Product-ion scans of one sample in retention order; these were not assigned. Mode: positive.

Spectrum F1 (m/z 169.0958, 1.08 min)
MAJOR (> 25 %):
84.9604
MINOR (≤ 25 %):
78.9968,85.9662,102.9721,121.0815,133.9299,140.9613

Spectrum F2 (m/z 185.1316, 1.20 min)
MAJOR (> 25 %):
97.9689,113.9645
MINOR (≤ 25 %):
83.0545,90.9477,112.9543,116.9739,117.9812,118.9429,128.9363,130.9655,131.9749,136.9297,140.9536,141.9608,143.9344,148.9804,154.9711,176.9803

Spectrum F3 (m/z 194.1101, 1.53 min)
MAJOR (> 25 %):
107.0485,135.0439
MINOR (≤ 25 %):
83.9326,84.9611,106.0482,106.0730,136.0491,136.9294,140.9610,149.0440,157.9526,158.9329,163.0387,166.9356,172.9539,178.9220,185.9353

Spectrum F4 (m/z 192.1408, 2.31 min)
MAJOR (> 25 %):
107.0484,135.0450
MINOR (≤ 25 %):
98.9567,98.9745,103.0530,104.0084,105.0727,110.9932,118.0443,126.9697,132.9506,133.0660,140.0016,146.1025,166.9066,176.0407,186.0152,186.9332

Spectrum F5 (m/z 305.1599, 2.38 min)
MAJOR (> 25 %):
305.1579
MINOR (≤ 25 %):
84.0809,85.0878,90.9669,110.0708,112.9959,118.9388,167.9488,183.0029,190.0075,191.9435,201.9081,208.9596,212.8728,230.1240,252.9362,258.8864,273.1384

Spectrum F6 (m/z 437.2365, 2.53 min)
MAJOR (> 25 %):
437.2363
MINOR (≤ 25 %):
113.0728,129.0714,135.0514,153.0066,155.0919,202.0205,269.8467,282.8657,322.8707,322.9514,326.0627,327.9056,361.9015,369.3564,397.8533,398.9753,414.9076

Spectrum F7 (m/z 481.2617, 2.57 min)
MAJOR (> 25 %):
481.2637
MINOR (≤ 25 %):
121.0822,131.0013,243.1348,245.0325,288.0207,290.9301,307.9248,324.9069,336.9084,349.1140,349.9718,367.8289,369.0299,381.8757,404.7646,437.2243,479.2242

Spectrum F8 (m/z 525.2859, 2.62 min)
MAJOR (> 25 %):
525.2888
MINOR (≤ 25 %):
133.0624,136.0595,152.0601,164.9894,172.1086,188.9216,213.8969,214.9304,270.1341,287.9483,302.8778,305.1398,391.8978,409.9236,473.0973,481.0016,502.7785

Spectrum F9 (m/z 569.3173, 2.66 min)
MAJOR (> 25 %):
569.3091
MINOR (≤ 25 %):
301.3745,312.8253,338.3468,367.4253,370.8966,381.1160,384.7918,388.9264,424.8763,444.8438,462.8002,475.8859,480.9881,486.7830,488.2669,530.3067,566.2924

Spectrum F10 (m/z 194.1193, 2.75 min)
MAJOR (> 25 %):
107.0491,135.0453
MINOR (≤ 25 %):
97.9919,108.9970,124.0206,131.0008,136.0900,137.9735,139.0833,140.0842,144.0623,148.1107,150.0955,152.9340,164.8740,175.0245

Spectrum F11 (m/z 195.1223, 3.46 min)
MAJOR (> 25 %):
107.0498,135.0438
MINOR (≤ 25 %):
75.0050,100.0663,114.9169,134.9266,136.0500,137.0465,141.9482,151.9794,154.0757,155.0695,161.9981,172.9556,186.9154,193.1671

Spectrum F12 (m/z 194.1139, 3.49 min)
MAJOR (> 25 %):
107.0488,135.0444
MINOR (≤ 25 %):
82.0666,98.0626,105.0481,108.0518,115.0018,115.0558,118.9806,127.0078,133.0149,136.0466,149.0360,194.1125

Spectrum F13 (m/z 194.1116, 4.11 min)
MAJOR (> 25 %):
107.0489,135.0443
MINOR (≤ 25 %):
114.9189,133.0556,154.9216

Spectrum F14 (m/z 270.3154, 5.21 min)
MAJOR (> 25 %):
186.2220,270.3180
MINOR (≤ 25 %):
82.9459,84.9598,109.0330,114.9236,133.1029,158.9295,187.2243,190.8486,211.0595,213.0872,214.9309,225.0434,261.0656

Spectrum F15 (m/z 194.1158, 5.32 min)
MAJOR (> 25 %):
107.0480,135.0442
MINOR (≤ 25 %):
77.0397,79.0550,87.9587,92.9047,99.9890,106.9535,113.9663,116.0321,118.9085,118.9478,126.0399,134.9254,136.0456,177.9155,194.1160

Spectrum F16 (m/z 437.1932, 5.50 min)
MAJOR (> 25 %):
437.1983
MINOR (≤ 25 %):
90.9772,128.9706,155.0627,175.1180,191.0507,210.9502,212.9301,220.1714,224.9396,236.9250,278.1355,310.8522,316.7991,331.9616,345.0009,356.8879,391.1592

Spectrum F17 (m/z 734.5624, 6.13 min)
MAJOR (> 25 %):
184.0759
MINOR (≤ 25 %):
107.9665,150.9608,156.9111,158.9647,185.0760,232.9238,326.9076,338.8516,432.8743,464.8777,478.9901,482.8333,553.7888,554.8979,562.8456,627.0944,662.0770

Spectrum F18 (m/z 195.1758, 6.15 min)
MAJOR (> 25 %):
107.0502,135.0429
MINOR (≤ 25 %):
91.0527,105.0685,108.0522,111.0552,111.0776,136.0492,150.9758,169.1279

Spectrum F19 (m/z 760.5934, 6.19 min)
MAJOR (> 25 %):
184.0723
MINOR (≤ 25 %):
128.9498,144.9273,190.9243,217.8938,226.9478,227.0797,227.9628,371.9195,408.9922,420.8880,430.9138,438.9117,446.7543,449.1842,460.8717,486.9798,757.5632

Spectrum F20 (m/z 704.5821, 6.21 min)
MAJOR (> 25 %):
184.0727
MINOR (≤ 25 %):
83.0558,86.0973,90.9736,122.9487,125.0000,158.9625,184.0319,185.0766,226.9525,266.2770,268.9562,309.1090,362.8640,390.9569,397.1436,566.8007,686.0067

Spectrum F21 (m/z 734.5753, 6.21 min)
MAJOR (> 25 %):
184.0750
MINOR (≤ 25 %):
86.0950,90.9758,124.9998,185.0767,200.9566,216.9165,226.9491,308.8477,309.0249,379.2100,431.0059,495.0499,510.0305,583.2229,666.8608,703.0771,734.5737

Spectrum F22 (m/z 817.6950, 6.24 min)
MAJOR (> 25 %):
184.0758
MINOR (≤ 25 %):
80.9478,86.0959,98.9855,140.9047,158.9602,185.0784,290.9795,362.8704,398.8471,442.2471,457.2030,467.1978,478.8716,590.8486,649.5801,708.0316,799.6868

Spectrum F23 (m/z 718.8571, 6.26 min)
MAJOR (> 25 %):
184.0732,378.9160
MINOR (≤ 25 %):
86.0956,148.9516,185.0747,226.9498,300.9022,310.9277,317.9511,385.1938,472.8271,472.9573,524.7776,577.5270,584.7701,586.1891,656.8271,678.9568

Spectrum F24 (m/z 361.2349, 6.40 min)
MAJOR (> 25 %):
90.9753,361.2320
MINOR (≤ 25 %):
77.0086,136.0749,147.1176,155.0554,158.9665,184.0702,189.0472,203.1421,301.1816

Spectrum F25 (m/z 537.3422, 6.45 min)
MAJOR (> 25 %):
537.3364
MINOR (≤ 25 %):
123.1171,128.9526,142.9452,184.0705,184.8879,200.1047,200.9489,224.8782,245.1488,249.1505,269.1048,273.1454,350.0972,368.9499,373.2610,423.2325,535.2296

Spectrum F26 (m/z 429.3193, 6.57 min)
MAJOR (> 25 %):
429.3169
MINOR (≤ 25 %):
90.9762,93.0691,158.9625,184.8921,213.0580,225.1563,226.9472,311.2904,324.3252,327.1467,388.1884,418.7357,427.2963

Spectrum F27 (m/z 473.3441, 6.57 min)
MAJOR (> 25 %):
473.3462
MINOR (≤ 25 %):
95.0864,158.0844,184.8949,194.0957,200.9566,238.9866,242.9342,291.0350,325.1510,374.0740,415.3068,416.3015,471.3323

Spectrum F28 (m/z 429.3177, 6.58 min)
MAJOR (> 25 %):
429.3181
MINOR (≤ 25 %):
80.9484,90.9757,152.9646,156.9554,158.9640,223.0926,226.9499,273.0692,289.1812,297.1890,311.2783,312.2973,368.2106,373.1854,410.1151,427.2518

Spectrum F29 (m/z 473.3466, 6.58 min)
MAJOR (> 25 %):
473.3424
MINOR (≤ 25 %):
135.0021,173.9758,174.0355,200.9535,228.0925,232.9224,247.2072,270.2560,270.9828,271.1643,299.1866,391.2809,447.9786,467.4366

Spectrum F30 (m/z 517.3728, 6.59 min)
MAJOR (> 25 %):
517.3736
MINOR (≤ 25 %):
128.9543,224.8789,242.7972,245.1352,250.0669,252.8700,253.1407,257.1529,259.9756,275.1614,284.2900,336.0618,363.2094,403.2708,486.3393,514.4621,515.2861

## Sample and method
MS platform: maXis
Study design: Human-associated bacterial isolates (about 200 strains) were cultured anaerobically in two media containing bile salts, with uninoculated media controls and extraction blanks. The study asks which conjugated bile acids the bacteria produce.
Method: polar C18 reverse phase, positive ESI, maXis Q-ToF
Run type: blank
Study: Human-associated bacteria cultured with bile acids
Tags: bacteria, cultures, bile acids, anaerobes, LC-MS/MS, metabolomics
